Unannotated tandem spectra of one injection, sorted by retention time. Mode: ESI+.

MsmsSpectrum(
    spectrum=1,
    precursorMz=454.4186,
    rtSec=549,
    peak_list=[(124.0853, 72), (211.1708, 72), (226.2161, 999), (227.2218, 333), (228.2372, 71), (244.2258, 307), (255.2475, 84), (271.2442, 83), (272.2499, 100), (452.4793, 663)]
)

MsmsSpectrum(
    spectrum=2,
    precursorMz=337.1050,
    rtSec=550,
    peak_list=[(113.0590, 216), (137.1288, 205), (167.1394, 192), (177.1097, 189), (184.1052, 144), (191.1435, 141), (259.1354, 165), (321.2679, 165), (335.2275, 213), (337.1071, 999)]
)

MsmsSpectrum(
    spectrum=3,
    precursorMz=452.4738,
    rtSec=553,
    peak_list=[(125.0596, 732), (125.0858, 999), (194.1201, 458), (200.1939, 574), (201.1821, 591), (257.2762, 508), (307.1508, 566), (391.3633, 416), (433.3768, 549), (435.3356, 616)]
)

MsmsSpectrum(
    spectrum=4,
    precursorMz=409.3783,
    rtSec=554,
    peak_list=[(137.1316, 150), (177.1587, 142), (179.1833, 109), (189.1590, 150), (191.1771, 152), (245.2280, 111), (259.2383, 153), (271.2379, 302), (285.2527, 144), (409.3773, 999)]
)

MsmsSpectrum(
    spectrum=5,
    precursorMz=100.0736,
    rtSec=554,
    peak_list=[(99.0545, 239), (100.0740, 999), (100.1133, 148)]
)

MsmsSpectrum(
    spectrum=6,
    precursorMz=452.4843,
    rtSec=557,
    peak_list=[(98.1048, 907), (228.2283, 661), (287.1605, 999), (397.1693, 630), (416.2748, 615), (418.3469, 784), (424.0941, 646), (433.3008, 738), (434.3153, 661), (437.3874, 753)]
)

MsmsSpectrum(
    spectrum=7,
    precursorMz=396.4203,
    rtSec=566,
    peak_list=[(167.1379, 703), (173.1285, 675), (190.1076, 661), (261.2517, 915), (299.1496, 999), (314.9110, 900), (359.2264, 563), (359.2633, 928), (379.3148, 788), (394.1923, 703)]
)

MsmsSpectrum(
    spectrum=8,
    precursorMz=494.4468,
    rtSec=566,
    peak_list=[(98.9786, 85), (226.2071, 242), (240.2431, 999), (241.2261, 97), (241.2518, 226), (258.2288, 309), (258.2598, 279), (259.2081, 165), (259.2585, 151), (477.4052, 84)]
)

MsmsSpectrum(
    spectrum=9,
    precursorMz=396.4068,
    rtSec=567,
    peak_list=[(94.1046, 594), (123.1303, 999), (160.1304, 918), (171.1373, 945), (199.0652, 702), (201.0382, 904), (247.2279, 635), (261.2237, 554), (338.3824, 783), (362.2679, 621)]
)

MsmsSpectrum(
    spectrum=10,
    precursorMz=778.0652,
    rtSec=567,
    peak_list=[(215.1699, 204), (236.9864, 303), (317.9716, 243), (693.9290, 183), (693.9865, 999), (694.0513, 594), (694.0992, 210), (695.0342, 227), (736.1002, 259), (778.0687, 171)]
)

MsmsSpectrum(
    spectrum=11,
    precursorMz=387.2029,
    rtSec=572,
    peak_list=[(160.0677, 270), (173.1275, 338), (183.0970, 518), (265.1477, 218), (280.1271, 443), (295.1831, 308), (299.0526, 195), (311.2310, 270), (385.2608, 999), (385.3033, 563)]
)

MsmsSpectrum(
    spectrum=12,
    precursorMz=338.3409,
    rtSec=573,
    peak_list=[(97.0599, 239), (111.0776, 301), (159.1139, 180), (208.1739, 282), (209.1880, 213), (263.1797, 174), (298.3004, 183), (321.3239, 357), (336.2835, 193), (338.3365, 999)]
)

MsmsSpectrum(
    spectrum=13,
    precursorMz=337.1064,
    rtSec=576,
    peak_list=[(99.0782, 796), (149.1389, 969), (221.1479, 709), (224.0976, 999), (225.1477, 840), (277.1738, 680), (289.1710, 738), (291.1600, 723), (321.2411, 854), (335.2129, 666)]
)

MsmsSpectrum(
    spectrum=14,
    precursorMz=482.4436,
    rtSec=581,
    peak_list=[(99.0468, 85), (117.0961, 107), (217.1502, 71), (226.2174, 999), (227.2155, 230), (244.2317, 381), (254.2525, 512), (255.2609, 180), (272.2667, 182), (282.2864, 187)]
)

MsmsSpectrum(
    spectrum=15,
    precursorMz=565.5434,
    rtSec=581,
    peak_list=[(281.3049, 233), (282.2783, 999), (283.2835, 538), (284.2881, 154), (299.3092, 226), (300.3107, 166), (309.3358, 407), (310.3113, 850), (311.3151, 189), (327.3371, 266)]
)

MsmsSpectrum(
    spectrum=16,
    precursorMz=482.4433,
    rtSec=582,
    peak_list=[(175.1199, 106), (226.2093, 999), (227.2129, 169), (244.2196, 727), (245.2251, 147), (254.2404, 710), (255.2393, 216), (272.2346, 113), (272.2496, 119), (273.2538, 117)]
)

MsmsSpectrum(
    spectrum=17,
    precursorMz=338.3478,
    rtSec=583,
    peak_list=[(125.1318, 999), (167.1471, 470), (191.0998, 441), (191.1800, 862), (240.2252, 441), (244.1384, 500), (245.1830, 558), (321.1891, 411), (321.2994, 411), (322.3116, 480)]
)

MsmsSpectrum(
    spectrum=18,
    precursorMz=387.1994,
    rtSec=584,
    peak_list=[(97.0650, 155), (121.1026, 199), (157.0882, 155), (169.1254, 193), (171.1035, 177), (265.2485, 232), (287.1421, 177), (309.2034, 246), (385.2520, 665), (387.1957, 999)]
)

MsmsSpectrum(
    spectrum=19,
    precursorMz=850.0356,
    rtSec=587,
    peak_list=[(255.2322, 46), (319.9298, 51), (563.9647, 42), (583.9721, 82), (655.9744, 50), (675.9663, 117), (807.9930, 999), (808.9920, 192), (809.9833, 49), (850.0342, 383)]
)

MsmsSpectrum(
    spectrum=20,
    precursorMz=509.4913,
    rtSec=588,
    peak_list=[(189.1599, 140), (226.2168, 515), (227.2179, 307), (254.2431, 999), (255.2300, 138), (271.2793, 138), (272.2491, 338), (282.2731, 593), (311.3014, 155), (507.2363, 181)]
)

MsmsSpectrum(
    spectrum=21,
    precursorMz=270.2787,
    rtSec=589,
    peak_list=[(95.0447, 143), (95.0843, 101), (99.0414, 70), (99.0772, 100), (123.1123, 96), (215.1537, 107), (233.1897, 87), (234.1489, 70), (252.1806, 100), (270.2746, 999)]
)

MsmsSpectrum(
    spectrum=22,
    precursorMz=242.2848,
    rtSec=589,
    peak_list=[(241.2271, 112), (242.0885, 96), (242.2801, 999)]
)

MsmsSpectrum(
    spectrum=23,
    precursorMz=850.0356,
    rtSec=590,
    peak_list=[(174.9973, 59), (175.1306, 75), (227.9177, 77), (359.9402, 51), (431.9389, 55), (543.9568, 54), (675.9590, 112), (807.9833, 999), (808.9884, 160), (809.9982, 51)]
)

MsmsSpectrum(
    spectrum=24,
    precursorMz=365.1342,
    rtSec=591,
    peak_list=[(213.1186, 68), (223.0931, 124), (264.1653, 81), (305.1077, 110), (320.0528, 75), (345.2746, 81), (363.0933, 87), (363.1380, 75), (363.1782, 125), (365.1293, 999)]
)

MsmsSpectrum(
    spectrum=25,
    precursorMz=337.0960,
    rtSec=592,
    peak_list=[(97.1000, 808), (159.0956, 672), (170.1306, 536), (191.1038, 572), (191.1840, 463), (236.2106, 554), (289.1902, 518), (311.2265, 581), (335.1972, 999), (335.2981, 445)]
)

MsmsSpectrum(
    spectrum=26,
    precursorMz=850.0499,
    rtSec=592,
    peak_list=[(98.0555, 116), (255.2514, 108), (359.9059, 134), (369.9048, 113), (451.9532, 103), (523.9944, 105), (807.9879, 999), (808.9422, 120), (808.9924, 198), (850.0590, 351)]
)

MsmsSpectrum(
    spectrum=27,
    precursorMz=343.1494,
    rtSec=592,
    peak_list=[(101.0568, 260), (105.0146, 232), (105.0296, 252), (163.0727, 999), (164.0717, 709), (240.2240, 651), (246.1067, 221), (284.1383, 155), (325.2556, 205), (341.2497, 329)]
)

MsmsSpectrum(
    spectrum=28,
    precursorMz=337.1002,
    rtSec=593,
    peak_list=[(123.0447, 28), (184.1728, 29), (241.0915, 36), (275.1567, 28), (278.1870, 34), (321.3119, 44), (335.1465, 57), (335.1821, 29), (335.2282, 80), (337.1031, 999)]
)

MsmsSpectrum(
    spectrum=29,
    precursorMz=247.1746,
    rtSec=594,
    peak_list=[(124.0851, 999), (125.0850, 112), (149.0913, 26), (165.1115, 62), (206.1366, 76)]
)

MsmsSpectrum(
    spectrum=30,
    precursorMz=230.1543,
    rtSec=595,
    peak_list=[(149.0648, 323), (163.0500, 253), (172.0797, 317), (184.8836, 999), (189.1152, 323), (190.1058, 264), (213.1034, 394), (215.1069, 329)]
)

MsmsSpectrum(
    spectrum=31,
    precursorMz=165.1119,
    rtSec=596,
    peak_list=[(80.9505, 125), (124.0746, 111), (148.0864, 232), (165.1109, 999)]
)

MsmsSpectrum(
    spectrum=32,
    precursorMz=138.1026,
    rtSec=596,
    peak_list=[(97.0726, 69), (138.1021, 999)]
)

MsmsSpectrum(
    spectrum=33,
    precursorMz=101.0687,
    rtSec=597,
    peak_list=[(100.1101, 171), (100.5086, 92), (101.0690, 999), (101.1129, 72)]
)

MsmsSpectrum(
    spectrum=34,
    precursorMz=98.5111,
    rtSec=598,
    peak_list=[(87.0027, 635), (88.0040, 999), (90.9467, 978), (97.0106, 649)]
)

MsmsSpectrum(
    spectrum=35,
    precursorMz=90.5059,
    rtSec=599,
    peak_list=[(77.9965, 169), (82.8942, 182), (87.0044, 999), (88.0048, 174)]
)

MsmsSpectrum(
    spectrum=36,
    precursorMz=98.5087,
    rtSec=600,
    peak_list=[(77.9971, 503), (86.9869, 276), (87.0027, 999), (88.0923, 79), (90.9299, 223), (90.9483, 647), (95.9838, 257), (96.0098, 753)]
)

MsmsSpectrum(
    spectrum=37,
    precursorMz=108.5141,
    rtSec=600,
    peak_list=[(81.9284, 80), (83.9347, 214), (87.0036, 999), (90.9430, 277), (95.9391, 361), (98.0164, 298), (99.9451, 222), (100.9745, 67)]
)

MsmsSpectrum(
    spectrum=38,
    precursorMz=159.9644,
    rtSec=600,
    peak_list=[(96.9541, 221), (97.9507, 240), (97.9685, 198), (113.9452, 179), (113.9676, 612), (131.9770, 543), (141.9596, 696), (149.9877, 169), (156.9898, 169), (159.9619, 999)]
)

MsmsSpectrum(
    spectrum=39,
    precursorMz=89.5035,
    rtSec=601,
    peak_list=[(77.9981, 113), (79.0011, 23), (82.9976, 30), (86.0073, 31), (87.0028, 999), (87.0500, 24), (88.0022, 43)]
)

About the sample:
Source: Homo sapiens
Mass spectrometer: maXis
Preparation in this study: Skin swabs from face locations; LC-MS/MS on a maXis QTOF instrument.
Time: day 1, 4 hours after first use
Material: facial skin swab
Treatment: Colgate facial cleanser
Dataset: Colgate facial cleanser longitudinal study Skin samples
